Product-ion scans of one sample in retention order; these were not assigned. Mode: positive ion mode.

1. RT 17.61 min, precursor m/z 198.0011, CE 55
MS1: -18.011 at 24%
97.0082/6
106.9925/4
125.0027/7
152.0623/4
153.0704/5
156.9747/9
174.9852/100
175.9845/3
198.0011/13

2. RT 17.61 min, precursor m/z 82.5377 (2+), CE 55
55.0550/6
56.9656/54
58.5054/4
59.5220/4
62.0247/5
67.5107/12
71.0299/100
71.5301/12
72.0286/7
76.5159/6
80.0351/29
80.5354/4
81.0337/4
82.5378/21
100.0249/24
118.0353/8
130.9585/5
148.9690/5

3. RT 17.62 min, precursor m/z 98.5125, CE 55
56.9431/31
56.9657/100
68.9529/85
72.9379/35
80.8902/6
87.0047/31

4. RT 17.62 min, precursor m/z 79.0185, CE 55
56.9656/100
58.0210/2
58.5054/7
60.0452/3
60.9873/13
65.5342/2
67.5107/18
72.9379/17
73.9383/2
74.0710/2
76.5159/22
79.0186/5
79.0220/3

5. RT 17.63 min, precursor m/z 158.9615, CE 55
55.9353/3
60.9874/4
72.9379/2
78.9977/41
97.0082/100
106.9924/40
120.0240/8
125.0028/56
128.9511/3
130.0082/3
148.0187/5

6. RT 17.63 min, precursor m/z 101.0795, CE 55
58.0296/6
60.9873/14
69.0343/4
78.9977/36
97.0082/100
101.0796/10

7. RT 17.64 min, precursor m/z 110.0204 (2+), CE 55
67.9358/3
67.9526/3
68.4532/20
68.9528/100
68.9829/5
82.0146/3
86.9932/12
96.5314/3
98.4712/6
100.0249/16
105.0037/35
107.4763/15
116.4816/9
118.0355/5
118.9845/3
128.0197/5
154.9076/3
208.0646/4

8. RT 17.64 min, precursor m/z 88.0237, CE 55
56.0504/47
67.9526/55
70.0659/100
88.0220/49

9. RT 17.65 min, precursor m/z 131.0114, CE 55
60.9873/4
71.9300/6
78.9977/21
89.9405/2
97.0081/100
99.0038/3
102.0135/3
107.9508/4
120.0239/26
122.0195/3
125.9612/4

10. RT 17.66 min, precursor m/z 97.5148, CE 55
55.9353/42
56.0020/5
56.9431/12
56.9657/100
67.9525/12
68.9529/52
71.0917/7
72.9379/26
78.9978/11
86.0070/7
87.0047/33
90.9483/6

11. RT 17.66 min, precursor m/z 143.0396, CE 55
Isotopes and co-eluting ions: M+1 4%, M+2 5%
54.9993/7
56.9431/8
60.9874/17
78.9979/30
97.0082/87
113.9640/12
120.0240/100
138.0342/38

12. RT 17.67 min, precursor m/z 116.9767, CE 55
56.0139/3
58.0660/25
59.0738/21
60.0088/3
60.9873/3
70.0295/2
70.0659/10
72.9378/3
74.9383/12
76.9336/2
78.9978/16
88.0398/4
92.9486/7
94.9440/3
97.0081/100
115.0546/3

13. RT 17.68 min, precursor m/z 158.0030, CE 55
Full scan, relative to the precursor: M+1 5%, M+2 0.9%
60.9873/3
78.9977/40
97.0082/100
106.9924/42
120.0240/7
125.0028/61
130.0083/4
148.0186/4

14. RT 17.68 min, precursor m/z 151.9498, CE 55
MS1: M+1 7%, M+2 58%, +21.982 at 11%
68.9529/32
68.9828/7
70.9426/16
82.0144/6
84.9446/10
86.9934/19
88.9531/5
97.0080/14
100.0249/38
100.9393/10
105.0038/48
106.0045/6
107.9604/100
108.9612/5
111.9687/9
118.0353/11
123.0405/6
128.0196/24

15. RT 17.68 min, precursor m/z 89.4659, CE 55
55.9352/5
56.9656/16
60.9585/6
67.9525/8
68.9529/100
70.9425/3
71.9300/5
72.0452/9
72.9379/42
77.9995/6
86.0070/4
87.0047/69

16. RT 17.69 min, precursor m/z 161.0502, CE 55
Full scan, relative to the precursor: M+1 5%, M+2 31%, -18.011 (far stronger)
78.9978/3
97.0082/10
114.9713/3
120.0240/9
137.9869/2
138.0344/100
161.0504/13

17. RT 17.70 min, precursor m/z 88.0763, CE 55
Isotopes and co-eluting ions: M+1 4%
66.9526/1
67.9526/1
88.0764/100

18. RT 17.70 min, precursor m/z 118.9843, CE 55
58.0660/96
59.0738/100
60.0771/4
60.9874/6
65.9057/3
65.9075/2
68.9528/20
76.9338/6
78.9978/22
91.0549/54
94.9442/3
95.0500/3
97.0082/88
97.0497/2
102.0136/6
110.9082/2
113.9641/2

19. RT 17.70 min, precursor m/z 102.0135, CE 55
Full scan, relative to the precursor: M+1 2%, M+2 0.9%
60.9873/13
78.9977/35
97.0081/100
102.0135/2

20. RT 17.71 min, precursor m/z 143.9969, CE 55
61.9110/19
62.9300/22
71.0042/26
78.9977/36
84.9604/40
93.9726/20
97.0082/97
106.0356/21
120.0241/100
121.9664/60
122.0193/31
138.0343/42

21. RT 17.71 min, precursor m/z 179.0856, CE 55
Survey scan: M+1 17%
150.9074/2
151.9080/4
156.9746/11
160.0551/4
174.9851/100
179.0859/79

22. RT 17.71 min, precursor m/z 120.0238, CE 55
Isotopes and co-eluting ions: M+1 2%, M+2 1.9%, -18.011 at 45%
58.4407/20
60.3190/22
63.2012/25
65.7785/22
67.1374/22
68.3638/27
91.0548/30
97.0082/100
101.8461/20
112.6595/22
115.3049/19
120.0242/49

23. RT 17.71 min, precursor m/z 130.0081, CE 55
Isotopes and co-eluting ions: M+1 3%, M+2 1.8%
60.9873/9
78.9978/31
97.0082/100
102.0135/3
120.0239/23

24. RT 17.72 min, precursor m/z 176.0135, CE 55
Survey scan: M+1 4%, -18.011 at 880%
78.9977/27
84.9277/2
97.0082/92
106.9924/68
120.0237/10
125.0028/100
130.0083/8
138.0343/12
148.0186/15
148.0550/13
153.0160/3
156.9748/2
157.9039/12
158.0031/3
166.0291/5
166.0657/7
171.0266/4
176.0134/4

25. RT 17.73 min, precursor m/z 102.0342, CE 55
60.9873/14
78.9977/34
97.0081/100

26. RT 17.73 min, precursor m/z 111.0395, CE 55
68.9529/80
69.0706/9
69.9348/5
70.9426/100
71.1022/6
86.9934/11
88.9530/66
100.0250/18
105.0038/44
106.0045/14
106.9636/10
107.0013/9

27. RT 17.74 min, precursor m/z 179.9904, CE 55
151.9081/4
152.0622/10
152.9070/2
153.0701/26
156.9746/10
174.9851/100
175.9841/2
178.0779/60

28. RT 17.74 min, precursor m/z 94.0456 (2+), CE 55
53.0394/11
56.9657/9
67.0550/18
80.9320/10
90.5314/21
91.0017/47
91.4820/21
92.0001/18
99.5366/13
100.4873/9
102.5095/16
104.9083/17
121.9583/55
130.9584/52
132.9553/16
148.9690/100
150.9661/27
171.9850/18

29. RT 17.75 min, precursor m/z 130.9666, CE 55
60.9873/8
71.9301/5
78.9978/27
89.9406/3
97.0082/100
102.0135/2
107.9510/4
120.0239/23

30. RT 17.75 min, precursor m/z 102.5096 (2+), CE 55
60.9873/14
78.9977/38
97.0081/100
120.0239/18

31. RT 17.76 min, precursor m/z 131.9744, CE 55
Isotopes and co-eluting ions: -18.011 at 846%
60.9873/7
71.9301/23
72.9379/10
78.9977/24
80.9322/3
80.9936/5
89.9405/6
90.9038/10
90.9484/4
97.0081/100
99.0038/45
102.0138/3
104.9082/13
107.9509/17
120.0238/18
121.0271/4
122.0196/61
125.9612/18

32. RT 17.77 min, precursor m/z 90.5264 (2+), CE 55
56.9657/22
60.8397/4
63.1181/4
68.3169/4
68.9529/58
71.9300/4
72.9378/23
76.5160/5
87.0047/36
87.6806/4
96.8715/4
97.0097/4
98.5125/6
108.9587/7
113.9641/100
115.9644/7
131.9745/28
154.9905/8

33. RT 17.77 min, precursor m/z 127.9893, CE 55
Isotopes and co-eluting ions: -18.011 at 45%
55.9352/89
56.9781/38
70.8928/44
77.0528/45
82.0661/46
85.0515/66
85.9635/51
86.9564/51
105.9552/48
118.0354/100
124.0188/52

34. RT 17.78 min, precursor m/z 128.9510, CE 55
60.9873/4
78.9977/20
97.0081/100
102.0135/3
120.0239/26

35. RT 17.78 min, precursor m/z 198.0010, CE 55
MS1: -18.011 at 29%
97.0082/5
106.9924/2
125.0028/4
152.0621/3
153.0704/5
156.9746/11
174.9852/100
175.9841/2
176.0136/2
179.9906/2
198.0012/13

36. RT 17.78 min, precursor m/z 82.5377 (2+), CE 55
55.0551/6
56.9657/45
58.5056/3
59.5220/7
62.0248/3
67.5106/3
71.0299/100
71.5304/6
72.0286/13
76.5160/5
79.0186/3
80.0351/23
82.5378/23
100.0250/20
118.0353/6
123.0407/3
130.9588/3
148.9689/4

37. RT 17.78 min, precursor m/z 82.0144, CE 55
56.9656/100
62.0247/3
71.0299/86
78.0377/3
79.0186/5
79.0550/12
80.0351/22
82.0144/3

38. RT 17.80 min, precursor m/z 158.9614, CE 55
55.9352/3
60.9873/3
72.9379/2
78.9977/38
97.0081/100
106.9924/40
120.0239/8
125.0028/59
130.0081/4
148.0186/4

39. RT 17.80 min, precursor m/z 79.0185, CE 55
56.1915/2
56.9656/100
58.5055/4
60.9873/22
65.5387/2
65.5426/2
67.5107/18
68.2655/2
72.9379/13
76.5159/23
77.2404/2
79.0185/5

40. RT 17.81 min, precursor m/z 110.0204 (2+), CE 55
67.0550/6
67.9525/7
68.4531/19
68.9528/100
68.9829/7
86.9934/16
96.5313/4
98.4712/6
100.0248/22
105.0037/45
106.0047/4
107.4764/17
116.4816/11
118.0353/6
123.0143/5
127.9895/4
128.0196/8
206.9761/5

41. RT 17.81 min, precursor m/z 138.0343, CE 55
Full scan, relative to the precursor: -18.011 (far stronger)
55.9352/100
65.9419/44
67.0095/46
70.9229/73
74.0728/49
95.0495/65
114.9711/99

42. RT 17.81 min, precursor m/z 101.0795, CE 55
58.0296/8
60.9873/13
69.0343/4
78.9977/36
97.0082/100
101.0795/12

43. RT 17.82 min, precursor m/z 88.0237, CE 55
67.9525/100
70.0659/96
70.9786/76

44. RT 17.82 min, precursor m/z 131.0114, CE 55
60.9873/5
71.9300/6
78.9977/23
89.9404/2
97.0081/100
102.0134/3
107.9509/4
120.0239/23
122.0195/3
125.9613/4

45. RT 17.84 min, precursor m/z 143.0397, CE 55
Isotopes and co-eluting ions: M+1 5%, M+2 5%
52.0031/11
56.9430/9
60.9874/13
73.9110/12
78.9977/25
84.9601/12
97.0082/66
113.9639/13
120.0239/100
138.0343/42

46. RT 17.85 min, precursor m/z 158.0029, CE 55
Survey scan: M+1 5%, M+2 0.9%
60.9874/3
78.9977/38
97.0081/100
106.9924/43
120.0240/6
125.0028/53
130.0081/4
148.0186/4

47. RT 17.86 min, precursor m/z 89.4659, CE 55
55.9352/3
56.9656/5
60.9585/5
67.9525/8
68.9529/100
71.9300/2
72.0451/5
72.9379/23
77.9995/4
86.0070/2
87.0047/42

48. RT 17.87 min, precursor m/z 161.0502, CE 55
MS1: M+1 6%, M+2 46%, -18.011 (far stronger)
78.9977/4
84.9603/2
97.0082/16
114.9712/6
120.0240/10
125.0026/2
127.0071/2
137.9872/2
138.0343/100
161.0504/12

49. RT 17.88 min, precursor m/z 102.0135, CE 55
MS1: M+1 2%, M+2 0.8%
60.9873/15
78.9977/36
97.0081/100
102.0135/2

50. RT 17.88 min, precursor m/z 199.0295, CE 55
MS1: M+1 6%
74.0972/5
78.9977/4
97.0081/21
106.9924/7
120.0239/3
121.0080/2
125.0028/17
139.0180/3
148.0187/4
156.9745/10
174.9851/100
175.9846/12
176.0137/9
176.9818/7
179.9907/2
194.0240/3

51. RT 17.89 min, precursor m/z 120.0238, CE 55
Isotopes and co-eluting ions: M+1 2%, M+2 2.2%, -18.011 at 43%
55.0037/25
63.9509/23
71.0984/25
74.0900/27
78.9977/31
88.0365/22
97.0083/100
110.0540/24
117.9305/21
120.0239/90

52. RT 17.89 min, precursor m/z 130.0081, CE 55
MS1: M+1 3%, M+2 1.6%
60.9873/9
78.9977/28
97.0082/100
102.0136/3
120.0239/23

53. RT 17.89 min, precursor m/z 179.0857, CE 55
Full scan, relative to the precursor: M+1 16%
151.9081/2
156.9746/10
160.0553/4
174.9851/100
177.0700/2
179.0859/88

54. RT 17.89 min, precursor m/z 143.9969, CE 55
60.9602/18
60.9873/29
61.0457/19
62.9298/44
77.0041/16
78.9977/52
84.9603/73
97.0082/100
113.0068/20
120.0240/98
121.9665/56
138.0342/34

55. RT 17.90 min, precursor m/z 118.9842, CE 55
53.0070/3
53.0393/3
58.0660/100
59.0738/95
60.0771/3
60.9874/3
68.9529/11
70.8994/3
71.0094/2
72.9380/3
76.9337/7
78.9977/15
91.0548/59
91.9378/3
94.9441/5
97.0082/81
102.0136/4
114.9710/4

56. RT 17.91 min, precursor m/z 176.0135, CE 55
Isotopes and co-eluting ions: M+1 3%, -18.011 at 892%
63.0922/3
78.9977/29
97.0082/100
106.9924/61
120.0239/8
125.0028/91
130.0081/8
138.0345/13
139.0181/3
148.0186/15
148.0551/16
153.1451/2
156.9752/3
157.9039/14
158.0026/2
166.0292/3
166.0658/12
171.0264/4

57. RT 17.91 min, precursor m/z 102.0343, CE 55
60.9873/14
78.9978/34
97.0082/100

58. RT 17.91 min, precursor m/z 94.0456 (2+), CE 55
56.9656/17
67.0551/26
80.9320/20
90.5315/35
91.0018/60
91.0549/19
91.4819/17
92.0003/15
100.4872/18
104.9083/19
121.9582/54
123.9552/14
130.9584/65
132.9553/21
139.9686/13
148.9691/100
150.9658/38
171.9848/21

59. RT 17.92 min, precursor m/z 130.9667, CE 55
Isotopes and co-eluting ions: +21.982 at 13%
60.9873/9
71.9300/5
78.9977/28
89.9404/3
97.0082/100
102.0135/4
107.9509/4
120.0240/24
125.9611/2

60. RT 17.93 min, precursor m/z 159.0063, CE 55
55.9352/4
72.9379/2
78.9977/28
97.0081/100
106.9924/33
120.0239/10
125.0028/51
130.0082/6
148.0186/5

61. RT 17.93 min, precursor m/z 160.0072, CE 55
55.9352/30
56.9431/8
72.9379/25
78.9977/24
90.9483/17
97.0081/100
106.9924/21
107.9958/5
113.9641/29
120.0238/15
125.0028/32
126.0061/9
127.0071/6
128.9511/8
130.0082/5
131.9744/19
138.0343/45
146.9615/4

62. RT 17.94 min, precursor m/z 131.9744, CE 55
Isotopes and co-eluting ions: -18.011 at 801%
60.9873/5
71.9301/24
72.9379/11
78.9977/20
80.9320/4
80.9934/3
82.9289/3
89.9405/5
90.9038/17
90.9483/5
97.0081/100
99.0038/39
104.9083/21
107.9509/17
120.0239/22
121.0271/5
122.0196/62
125.9613/16

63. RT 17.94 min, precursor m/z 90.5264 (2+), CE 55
55.9353/3
56.9656/10
68.9529/100
71.9301/4
72.9379/24
77.9994/3
87.0047/33
87.5063/4
88.0048/3
96.0099/3
98.5126/12
108.9587/8
113.9641/93
114.9643/3
115.9648/12
117.9598/3
131.9744/31
154.9902/9

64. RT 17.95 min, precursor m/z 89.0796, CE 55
55.9353/3
60.9585/4
67.9525/16
68.9529/100
70.0659/2
72.0452/4
72.9379/18
77.9996/2
86.0070/2
87.0047/29
89.0797/33

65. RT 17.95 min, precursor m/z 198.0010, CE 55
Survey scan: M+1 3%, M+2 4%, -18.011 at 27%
97.0081/4
106.9924/2
125.0027/4
152.0621/5
153.0703/5
156.9745/10
174.9851/100
175.9847/2
176.0135/2
179.9906/2
198.0011/13

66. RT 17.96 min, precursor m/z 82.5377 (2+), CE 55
55.0551/7
56.9656/45
58.5054/4
59.5219/4
62.0246/7
67.5106/9
71.0298/100
71.5301/11
72.0286/13
76.5158/6
79.0185/4
80.0350/32
82.5378/26
91.5429/5
100.0249/25
118.0351/6
130.9585/4
148.9686/4

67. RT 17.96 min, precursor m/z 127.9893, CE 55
55.9352/100
63.0067/44
69.9347/55
70.9427/42
70.9513/42
85.0515/37
88.0010/39
101.9195/37
105.9555/68
118.0352/87
124.0185/75

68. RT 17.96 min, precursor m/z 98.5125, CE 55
56.9431/23
56.9657/55
68.9529/100
70.0659/5
72.9379/41
77.9583/4
87.0047/15
88.0046/6
90.9483/9

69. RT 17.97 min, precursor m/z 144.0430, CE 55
56.9656/4
60.9873/5
62.9299/34
78.9977/29
84.9603/50
97.0081/100
102.0136/10
102.8936/4
102.9708/8
103.9561/8
116.9722/7
120.0239/73
121.0082/6
121.9665/52
122.0196/21
134.0127/6
138.0343/34
139.0184/9

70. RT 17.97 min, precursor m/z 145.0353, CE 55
50.0406/2
56.9656/4
60.9330/2
62.9299/73
78.9978/9
80.9406/2
84.9604/17
97.0081/29
102.9708/2
103.9561/13
120.0238/4
121.0079/3
121.9665/100
122.0196/45
139.0183/3
140.0298/5
145.0351/5

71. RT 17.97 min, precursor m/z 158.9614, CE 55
55.9352/5
60.9873/3
72.9378/3
78.9977/37
97.0081/100
106.9924/37
120.0238/6
125.0028/52
130.0083/4
148.0186/3

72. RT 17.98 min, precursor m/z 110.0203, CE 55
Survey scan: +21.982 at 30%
67.0550/8
67.9356/6
67.9525/9
68.9529/100
68.9829/5
73.9525/2
81.0707/3
86.9933/18
96.0226/2
97.0079/3
97.0768/2
100.0249/29
105.0038/62
106.0044/3
106.9767/4

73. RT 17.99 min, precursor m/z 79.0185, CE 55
53.0394/3
56.5068/3
56.9656/100
58.5054/5
60.0452/5
60.9873/28
62.9227/2
64.2238/2
65.4546/2
67.5106/17
68.0574/3
70.8856/3
70.9086/3
70.9183/3
72.9379/28
76.5158/27
79.0187/4
79.0219/3

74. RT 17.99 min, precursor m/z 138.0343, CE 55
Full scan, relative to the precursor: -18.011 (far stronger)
55.9352/63
63.0604/36
67.9695/50
67.9824/46
68.0175/45
76.9233/41
95.0861/53
114.9713/100
115.9703/66
128.9513/42

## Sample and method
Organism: Bacteroides fragilis
Instrument: Thermo Q-Exactive HF
Study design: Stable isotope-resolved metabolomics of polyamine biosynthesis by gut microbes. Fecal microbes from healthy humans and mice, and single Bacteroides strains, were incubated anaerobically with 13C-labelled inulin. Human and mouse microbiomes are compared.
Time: 24 h
Strain: ATCC 25285
Material: microbial cells
Treatment: 13C-labelled inulin tracer
Method: Fmoc-derivatization-LC-HRMS
Study: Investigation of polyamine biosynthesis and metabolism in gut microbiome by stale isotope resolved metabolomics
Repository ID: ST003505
